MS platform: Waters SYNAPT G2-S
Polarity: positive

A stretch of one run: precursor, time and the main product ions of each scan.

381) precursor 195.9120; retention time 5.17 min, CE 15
strong (>30%): 127.006 137.085 138.966 142.060 145.046 149.133 151.068 155.029 155.923 165.834 176.223 180.811 181.936 194.083

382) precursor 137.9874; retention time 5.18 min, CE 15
strong (>30%): 122.580

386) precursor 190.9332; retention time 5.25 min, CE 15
strong (>30%): 105.072 105.954 106.065 111.969 117.070 130.078 132.895 141.127 143.172 145.104 147.012 177.069 184.110 189.098

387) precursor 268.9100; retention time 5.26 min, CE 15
strong (>30%): 131.047 142.869 148.924 166.934 201.905 213.056 217.173 227.945 245.933
medium (5-30%): 126.876 171.862 172.085 210.876 245.089

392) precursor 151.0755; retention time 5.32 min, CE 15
strong (>30%): 107.050 111.967 120.079 151.073

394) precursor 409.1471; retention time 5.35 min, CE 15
strong (>30%): 155.034 207.076 233.118 237.074
medium (5-30%): 106.074 124.085 191.069 233.110 265.070 279.026 321.827 346.208 349.207 390.124

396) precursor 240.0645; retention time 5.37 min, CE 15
strong (>30%): 121.065 122.847 134.097 137.071 139.976 140.125 150.192 150.913 166.102 193.906 196.834 201.080 203.910 235.180

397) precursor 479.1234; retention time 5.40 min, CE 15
strong (>30%): 303.090 479.118 479.128
medium (5-30%): 109.031 138.968 153.024 161.130 171.032 277.934 289.142 304.096 321.098 351.785
weak (<5%): 251.228

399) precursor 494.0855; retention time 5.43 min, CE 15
strong (>30%): 321.111
medium (5-30%): 206.006 230.024 231.103 240.726 246.033 253.190 274.064 275.054 301.139 318.059 320.076 331.107 378.071

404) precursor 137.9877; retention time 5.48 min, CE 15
strong (>30%): 109.100 115.055

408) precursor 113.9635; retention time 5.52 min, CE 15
strong (>30%): 108.599

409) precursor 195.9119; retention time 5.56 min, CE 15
strong (>30%): 108.055 113.962 113.967 118.920 119.082 121.064 134.894 138.959 148.970 152.061 154.913 178.030
medium (5-30%): 113.953 125.974

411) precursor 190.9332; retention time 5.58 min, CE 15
strong (>30%): 106.113 111.069 115.053 123.057 129.145 133.057 167.034 177.023 179.788
medium (5-30%): 104.117 135.041 140.878 153.082 186.906

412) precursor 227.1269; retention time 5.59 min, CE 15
strong (>30%): 132.903 147.001 148.907 149.906 155.090 165.127 165.990 167.071 167.916 170.107 172.169 200.074 201.140 212.029

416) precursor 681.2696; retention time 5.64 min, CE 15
strong (>30%): 361.072 681.269
medium (5-30%): 119.011 362.079
weak (<5%): 203.052 362.072

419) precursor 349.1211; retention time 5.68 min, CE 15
strong (>30%): 145.062 154.997 171.118 173.968 178.010 178.911 202.049 204.837 229.194 231.943 274.072 282.822 289.156 311.114

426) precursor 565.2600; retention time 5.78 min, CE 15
strong (>30%): 389.228 565.258
medium (5-30%): 390.233
weak (<5%): 253.193 391.234

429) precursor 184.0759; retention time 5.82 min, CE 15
strong (>30%): 101.967 102.954 142.079 144.056 145.065 154.063 156.077 160.077 165.060 166.052 170.073
medium (5-30%): 100.958 170.061

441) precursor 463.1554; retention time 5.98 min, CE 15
strong (>30%): 287.125
medium (5-30%): 288.128 291.159 463.155
weak (<5%): 199.022 240.997 331.102

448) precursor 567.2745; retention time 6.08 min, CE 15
strong (>30%): 391.245 526.304 527.316 567.275
medium (5-30%): 141.019 256.192 343.031 373.227 391.115 392.243 392.250 394.279 526.315 526.325

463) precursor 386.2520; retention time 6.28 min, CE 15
strong (>30%): 141.015 175.071 178.076 186.095 195.034 211.020 213.037 214.043 219.120 226.087 233.030 328.159 350.082 386.257

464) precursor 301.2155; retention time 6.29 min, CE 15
strong (>30%): 105.069 106.067 107.086 121.089 128.063 133.102 158.100 160.000 160.098 180.102 200.096 201.127 243.103 301.213

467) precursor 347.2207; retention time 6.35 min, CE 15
strong (>30%): 133.067 133.107 159.117 167.085 172.087 174.221 195.119 210.103 239.183 269.185 275.177 283.206 329.211 347.218

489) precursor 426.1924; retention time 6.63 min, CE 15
strong (>30%): 121.101 147.117 159.119 183.119 237.162 251.163 253.177 271.041 319.240 327.054 335.233
medium (5-30%): 252.160 258.055 262.935

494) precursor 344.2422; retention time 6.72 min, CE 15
strong (>30%): 135.091 173.080 182.073 188.028 189.052 198.092 202.084 206.094 225.134 264.182 293.205 301.155 309.143 327.191

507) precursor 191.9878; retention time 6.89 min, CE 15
strong (>30%): 111.001 165.068
medium (5-30%): 111.058 113.963 129.011 138.068 139.057 145.069 152.056 157.062 161.094 166.077 176.066 176.084

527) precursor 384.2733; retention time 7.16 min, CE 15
strong (>30%): 111.079 160.037 367.658 384.271
medium (5-30%): 129.081 158.103 165.110 171.029 191.075 239.730 283.091 316.116 319.175 325.199

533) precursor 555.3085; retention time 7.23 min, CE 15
strong (>30%): 163.039 295.092 308.215 329.248 369.241 381.197 382.269 429.660 436.280 450.202 508.228 510.233 514.253 530.797

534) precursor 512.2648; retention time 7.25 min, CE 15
strong (>30%): 335.217 337.232 337.238 338.234 470.286 471.289
medium (5-30%): 181.989 236.934 255.179 269.227 336.224 338.241 339.246 339.257

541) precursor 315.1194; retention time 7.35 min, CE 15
strong (>30%): 144.034 159.114 179.870 231.113 231.951 315.115
medium (5-30%): 150.098 161.090 174.100 178.080 210.015 268.238 280.853 295.728

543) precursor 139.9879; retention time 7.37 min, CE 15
strong (>30%): 124.051 128.060

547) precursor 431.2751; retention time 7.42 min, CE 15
strong (>30%): 431.276
medium (5-30%): 112.991 141.070 145.101 195.071 203.019 203.111 208.934 232.013 234.293 234.811 336.357 361.078 378.816

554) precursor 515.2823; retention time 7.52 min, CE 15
strong (>30%): 142.938 231.172 237.872 292.185 324.929 339.251 341.099 341.241 343.226 359.100 364.259 394.017 397.270 400.894

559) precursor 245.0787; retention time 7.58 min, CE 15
strong (>30%): 118.065 124.087 124.095 132.996 150.101 160.028 165.012 172.078 173.096 184.118 211.151 233.104 233.122

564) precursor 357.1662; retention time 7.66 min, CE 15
strong (>30%): 119.085 126.969 159.117 163.150 175.151 215.141 225.079 235.837 247.011 252.155 269.819 316.079 327.235 340.151

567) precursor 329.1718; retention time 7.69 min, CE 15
strong (>30%): 148.077 151.121 153.014 157.061 179.070 188.014 210.869 296.057 311.159 312.160 329.169 329.177
medium (5-30%): 152.091 285.177

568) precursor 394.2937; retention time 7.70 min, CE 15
strong (>30%): 133.072 143.039 156.096 177.102 183.067 246.896 248.101 249.161 348.299 352.983
medium (5-30%): 180.035 271.170 352.218 375.264

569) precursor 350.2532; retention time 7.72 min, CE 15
strong (>30%): 105.069 115.095
medium (5-30%): 102.977 115.059 193.083 194.094 203.144 215.178 216.840 218.159 235.096 247.796 257.102 287.805

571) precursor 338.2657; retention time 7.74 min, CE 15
strong (>30%): 136.979 198.804 288.100 338.268
medium (5-30%): 125.077 185.034 199.152 220.752 228.056 249.261 280.066 283.755 323.134 326.807

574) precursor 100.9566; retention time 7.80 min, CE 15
strong (>30%): 100.077

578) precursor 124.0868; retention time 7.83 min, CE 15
strong (>30%): 124.088

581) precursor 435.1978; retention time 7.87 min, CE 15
strong (>30%): 160.880 181.010 184.892 203.245 226.879 231.098 259.165 307.331 326.730 329.680 350.738 406.872 429.161 430.214

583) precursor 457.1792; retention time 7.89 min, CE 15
strong (>30%): 281.150 282.150
medium (5-30%): 127.053 165.091 221.049 237.270 249.110 258.826 359.789 377.149 403.230 435.854 454.902 457.179

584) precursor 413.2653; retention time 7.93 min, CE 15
strong (>30%): 100.077 119.085 158.084 189.122 209.080 242.124 281.049 302.841 314.208 316.094 333.906 348.861 375.187 413.265

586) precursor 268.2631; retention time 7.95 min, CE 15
strong (>30%): 268.265
medium (5-30%): 137.832 142.890 144.087 150.916 160.999 166.019 171.149 206.813 214.998 236.019 239.940 242.000 261.981

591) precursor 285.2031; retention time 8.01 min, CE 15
strong (>30%): 143.086 170.059 172.869 176.191 191.932 228.782 249.192 251.034 253.792 257.120 259.853 261.824 265.991 272.103

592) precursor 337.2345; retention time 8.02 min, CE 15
strong (>30%): 231.112 337.239
medium (5-30%): 142.980 143.157 161.027 214.057 216.847 217.948 253.273 279.192 279.718 292.849 314.210 337.231

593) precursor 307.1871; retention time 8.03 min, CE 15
strong (>30%): 126.974 143.060 160.973 177.090 192.862 209.093 209.878 228.116 247.161 307.189

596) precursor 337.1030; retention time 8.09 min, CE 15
strong (>30%): 144.920 211.954 236.934 286.295 327.015 337.103
medium (5-30%): 118.089 130.842 162.091 164.930 168.160 291.951 299.808 314.798

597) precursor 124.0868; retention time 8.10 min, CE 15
strong (>30%): 111.602

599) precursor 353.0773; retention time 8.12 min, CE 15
strong (>30%): 105.072 119.089 121.099 134.080 167.103 184.084 187.152 205.125 224.904 296.299 297.295
medium (5-30%): 161.091 182.106 257.895

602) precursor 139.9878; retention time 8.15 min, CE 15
strong (>30%): 100.958 102.610 133.865

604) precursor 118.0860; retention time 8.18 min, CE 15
strong (>30%): 118.089

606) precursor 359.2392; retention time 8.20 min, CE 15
strong (>30%): 359.239
weak (<5%): 143.060 186.912 207.102 212.030 239.220 267.987 281.755 303.805 321.376 322.991 331.223 340.855 355.035

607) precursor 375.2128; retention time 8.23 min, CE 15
strong (>30%): 112.957 146.095 204.082 241.043 255.227 276.829 331.178 336.978
medium (5-30%): 110.103 183.041 194.901 268.300

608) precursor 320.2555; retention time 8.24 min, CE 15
strong (>30%): 111.046 188.110 208.107 211.082 241.887 285.881

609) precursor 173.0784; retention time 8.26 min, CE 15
strong (>30%): 121.032 128.064 141.069 148.081 158.098

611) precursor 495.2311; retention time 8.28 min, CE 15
strong (>30%): 495.231
medium (5-30%): 298.898 343.784 386.390 399.692 450.086 477.680 484.764 488.144
weak (<5%): 194.143 222.213 245.846 297.358 468.512

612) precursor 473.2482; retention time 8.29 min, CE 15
strong (>30%): 176.925 193.076 199.019 332.095 358.164 362.195 381.327 403.840 413.202 417.226 439.409 444.153 455.755 465.735

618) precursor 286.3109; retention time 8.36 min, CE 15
strong (>30%): 115.964 122.070 125.026 142.076 145.101 170.930 173.931 176.119 235.872 259.209 280.927

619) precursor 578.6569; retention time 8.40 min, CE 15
strong (>30%): 578.661
medium (5-30%): 142.940 157.991 191.078 238.904 261.130 312.872 340.750 381.797 406.792 429.353 485.028 515.450 525.184

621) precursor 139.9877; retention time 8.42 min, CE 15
strong (>30%): 100.958 116.012 120.841 121.949 136.080
medium (5-30%): 101.979 112.103 120.098 122.061 129.078 135.855

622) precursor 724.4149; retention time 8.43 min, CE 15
strong (>30%): 724.418
medium (5-30%): 385.177 556.045
weak (<5%): 143.029 205.876 210.959 271.718 410.371 521.792 588.086 597.376 617.472 647.441 719.390

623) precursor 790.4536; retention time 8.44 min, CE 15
strong (>30%): 790.456
medium (5-30%): 385.184 447.980 518.818 532.245 629.890 724.434 755.421
weak (<5%): 508.177 518.134 631.525 744.510 759.859 766.475

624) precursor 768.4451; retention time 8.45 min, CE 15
strong (>30%): 768.440
medium (5-30%): 702.399
weak (<5%): 227.199 295.127 312.934 382.766 407.806 493.711 564.781 578.182 665.810 668.356 702.902 703.922

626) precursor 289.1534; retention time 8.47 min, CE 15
strong (>30%): 116.893 134.082 145.866 160.011 176.997 180.976 193.806 202.776 225.787 233.213 234.006 251.198 269.168 286.808

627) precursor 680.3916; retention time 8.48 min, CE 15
strong (>30%): 680.390
medium (5-30%): 346.155 385.176 406.684 422.888 426.880 440.775 449.331 450.966 467.225 480.821 487.856 614.346 653.946

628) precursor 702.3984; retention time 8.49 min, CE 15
strong (>30%): 227.198 702.393
medium (5-30%): 194.086 237.263 420.514 439.867 449.946 498.461 499.701 538.613 590.674 630.553 637.352 687.415

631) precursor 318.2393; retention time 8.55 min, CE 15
strong (>30%): 100.931
medium (5-30%): 128.883 142.051 168.917 187.102 188.809 202.773 210.023 216.150 217.094 228.803 263.928 287.358 318.239

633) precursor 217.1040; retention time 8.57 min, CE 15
strong (>30%): 115.052 116.051 122.097 137.052 146.071 154.107 172.120 174.130 217.106

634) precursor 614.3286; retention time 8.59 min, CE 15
strong (>30%): 614.333
weak (<5%): 140.082 259.111 316.692 317.209 405.216 411.156 435.224 452.908 457.277 516.317 567.298 586.453 595.331

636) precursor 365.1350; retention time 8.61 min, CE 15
strong (>30%): 365.133
medium (5-30%): 140.071 220.044 225.286 270.172 273.905 318.051
weak (<5%): 101.026 153.178 172.021 244.033 297.816 328.119 337.055

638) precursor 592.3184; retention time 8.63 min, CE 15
strong (>30%): 592.321
medium (5-30%): 104.864 168.984 189.004 376.209 385.241 462.747 464.004 488.993 507.275 509.224 561.330 564.339
weak (<5%): 261.863

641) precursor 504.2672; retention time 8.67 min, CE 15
strong (>30%): 169.989 202.197 284.009 334.971 366.768 396.287 398.921 399.902 426.243 433.126 433.498 477.024 490.866 504.261

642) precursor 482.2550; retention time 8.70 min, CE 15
strong (>30%): 103.040 123.045 243.855 268.809 273.110 329.021 358.155 399.260 413.823 424.319 482.254
medium (5-30%): 205.063 245.151 354.852

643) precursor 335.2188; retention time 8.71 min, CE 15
strong (>30%): 163.097 168.062 190.861 210.883 223.122 254.834 266.105 273.135 275.152 279.060 311.081 335.223

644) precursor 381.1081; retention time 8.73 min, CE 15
strong (>30%): 186.098 192.843 194.855 197.058 210.876 251.124 324.333 342.331 343.181 355.121

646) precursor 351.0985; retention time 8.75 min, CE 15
strong (>30%): 115.096 117.089 171.059 189.054 226.160 260.008 283.220 293.134 295.754 315.158 317.349 320.297 331.172 332.161

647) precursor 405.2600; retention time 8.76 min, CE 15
strong (>30%): 405.260
medium (5-30%): 371.997
weak (<5%): 161.017 184.088 266.874 284.014 286.185 327.396 329.816 337.364 349.840 351.040 352.298 379.013

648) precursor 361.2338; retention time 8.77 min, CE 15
strong (>30%): 361.231
medium (5-30%): 120.081 159.042 171.102 186.986 199.112 213.095 216.081 233.255 255.128 257.165 302.216 305.170 343.849

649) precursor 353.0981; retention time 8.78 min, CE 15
strong (>30%): 127.892 128.030 130.064 162.875 164.872 217.075 230.106 230.136 268.199 310.350 310.874 313.379 313.676

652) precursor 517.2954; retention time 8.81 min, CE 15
strong (>30%): 517.298
medium (5-30%): 137.993 174.136 235.063 282.988 301.162 408.183 417.836 425.993 432.205 447.464 465.561 491.963 506.614

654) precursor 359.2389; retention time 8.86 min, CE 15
strong (>30%): 359.236
medium (5-30%): 142.079 156.011 184.889 200.979 205.099 229.110 233.096 260.172 268.294 300.834 301.842 302.145 359.244

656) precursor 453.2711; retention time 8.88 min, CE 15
strong (>30%): 194.959 200.864 262.294 265.072 302.019 308.042 363.145 366.188 389.037 402.858 417.290 420.003 445.885 453.272

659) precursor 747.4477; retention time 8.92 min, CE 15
strong (>30%): 226.948 227.201 305.198 349.105 410.862 438.754 490.830 684.555 716.432 716.920 717.615 719.710 732.072 747.447

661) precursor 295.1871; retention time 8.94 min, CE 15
strong (>30%): 100.886 197.944 199.033 199.226 209.172 210.984 217.042 219.988 261.220 265.026 278.043 281.084 289.308 290.715

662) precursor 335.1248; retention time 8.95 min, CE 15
strong (>30%): 105.891 117.070 121.102 137.019 153.071 165.071 168.895 203.062 210.953 216.097 225.826 254.097 271.150 307.158

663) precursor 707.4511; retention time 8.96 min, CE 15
strong (>30%): 369.093 468.222 606.793 707.442
medium (5-30%): 256.835 342.793 390.850 408.091 448.737 460.887 475.033 544.775 622.012 631.958

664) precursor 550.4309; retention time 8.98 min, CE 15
strong (>30%): 106.962 115.057 128.955 146.106 159.994 175.116 177.075 227.198 259.115 322.135 340.163 365.825 417.319 418.326

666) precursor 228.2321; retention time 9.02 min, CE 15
strong (>30%): 102.091 105.009 109.014 119.143 127.909 198.064 202.118 202.129 206.939 222.025 228.230
medium (5-30%): 139.052 200.811 206.847

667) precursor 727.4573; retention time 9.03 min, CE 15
strong (>30%): 727.457
medium (5-30%): 278.129
weak (<5%): 155.066 202.032 286.729 288.151 348.944 448.797 603.319 638.502 641.348 642.520 694.398 694.410
